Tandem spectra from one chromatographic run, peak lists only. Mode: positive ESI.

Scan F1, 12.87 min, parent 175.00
ms2 = {91.0594: 100, 65.0387: 45, 55.0546: 44, 81.0773: 44, 83.0931: 42, 68.9972: 38, 105.0712: 37, 95.0899: 37, 72.0444: 33, 93.0742: 32, 67.0544: 30, 79.0591: 29, 107.0868: 28, 119.0856: 28}

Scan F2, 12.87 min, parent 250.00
ms2 = {157.0495: 100, 91.0594: 52, 59.0606: 41, 68.9972: 40, 79.0590: 31, 95.0898: 31, 81.0773: 31, 55.0546: 30, 107.0867: 30, 95.0534: 26, 65.0387: 25, 93.0741: 24, 67.0544: 24, 121.1012: 23}

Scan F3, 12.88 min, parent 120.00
ms2 = {91.0594: 100, 58.0654: 73, 79.0591: 59, 67.0544: 59, 55.0546: 58, 59.0732: 50, 65.0387: 45, 105.0712: 43, 98.9876: 41, 81.0773: 40, 118.0863: 38, 68.9972: 34, 95.0535: 33, 100.0791: 33}

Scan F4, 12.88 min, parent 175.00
ms2 = {91.0594: 100, 83.0931: 47, 81.0773: 45, 55.0546: 44, 65.0387: 40, 68.9972: 38, 105.0711: 38, 95.0899: 36, 72.0444: 32, 93.0741: 32, 107.0868: 30, 79.0590: 30, 119.0856: 30, 67.0544: 30}

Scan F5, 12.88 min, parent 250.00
ms2 = {157.0495: 100, 91.0594: 50, 59.0606: 43, 68.9972: 39, 81.0773: 35, 95.0899: 33, 79.0590: 32, 107.0868: 30, 55.0546: 27, 95.0535: 26, 67.0544: 25, 121.1012: 24, 65.0387: 24, 115.0543: 24}

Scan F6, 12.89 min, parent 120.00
ms2 = {91.0594: 100, 58.0654: 65, 79.0590: 64, 67.0544: 63, 55.0546: 59, 59.0732: 52, 65.0387: 48, 81.0773: 43, 105.0712: 42, 118.0863: 41, 60.0446: 38, 98.9876: 36, 95.0535: 34, 53.0389: 29}

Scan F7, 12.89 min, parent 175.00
ms2 = {91.0594: 100, 81.0773: 55, 55.0546: 54, 83.0931: 50, 95.0899: 48, 65.0388: 45, 105.0712: 44, 93.0742: 41, 67.0544: 38, 68.9972: 36, 79.0591: 34, 72.0445: 34, 107.0868: 31, 119.0856: 31}

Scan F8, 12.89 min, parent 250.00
ms2 = {157.0496: 100, 91.0594: 57, 59.0606: 52, 68.9972: 39, 95.0899: 37, 81.0773: 37, 98.9876: 36, 79.0591: 36, 107.0868: 33, 95.0535: 30, 55.0546: 30, 65.0387: 28, 93.0742: 27, 62.9998: 27}

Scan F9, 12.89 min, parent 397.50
ms2 = {59.0606: 100, 59.0495: 33, 331.2090: 11, 117.0911: 8, 91.0595: 6, 79.0591: 5, 101.0621: 4, 67.0544: 4, 55.0546: 3, 81.0773: 3, 105.0712: 3, 57.0338: 3}

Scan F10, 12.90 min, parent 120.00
ms2 = {91.0594: 100, 58.0654: 64, 79.0591: 61, 67.0544: 61, 55.0546: 59, 59.0732: 53, 81.0773: 44, 105.0712: 42, 118.0863: 41, 65.0388: 40, 98.9876: 37, 60.0447: 37, 100.0791: 34, 95.0535: 32}

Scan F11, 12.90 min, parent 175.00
ms2 = {91.0594: 100, 81.0773: 65, 95.0899: 61, 55.0546: 55, 83.0931: 54, 65.0387: 48, 105.0711: 46, 72.0444: 41, 107.0868: 40, 67.0544: 40, 93.0741: 38, 119.0856: 38, 79.0590: 35, 95.0535: 34}

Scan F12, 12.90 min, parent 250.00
ms2 = {157.0496: 100, 59.0607: 74, 91.0594: 73, 98.9876: 54, 81.0773: 50, 95.0899: 47, 107.0868: 45, 79.0591: 42, 62.9998: 42, 55.0546: 38, 67.0544: 37, 65.0388: 37, 115.0543: 35, 68.9972: 35}

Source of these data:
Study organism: Air samples (PM2.5)
Acquired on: Q Exactive HF-X
Study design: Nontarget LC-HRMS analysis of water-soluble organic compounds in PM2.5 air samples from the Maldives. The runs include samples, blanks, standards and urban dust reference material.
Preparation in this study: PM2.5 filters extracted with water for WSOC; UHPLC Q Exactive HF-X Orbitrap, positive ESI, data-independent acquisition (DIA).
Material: PM2.5 air particulate
Extract: water (water-soluble organic compounds)
Title: MCOH LC-Orbitrap HRMS ESI+ WSOC Dataset
Repository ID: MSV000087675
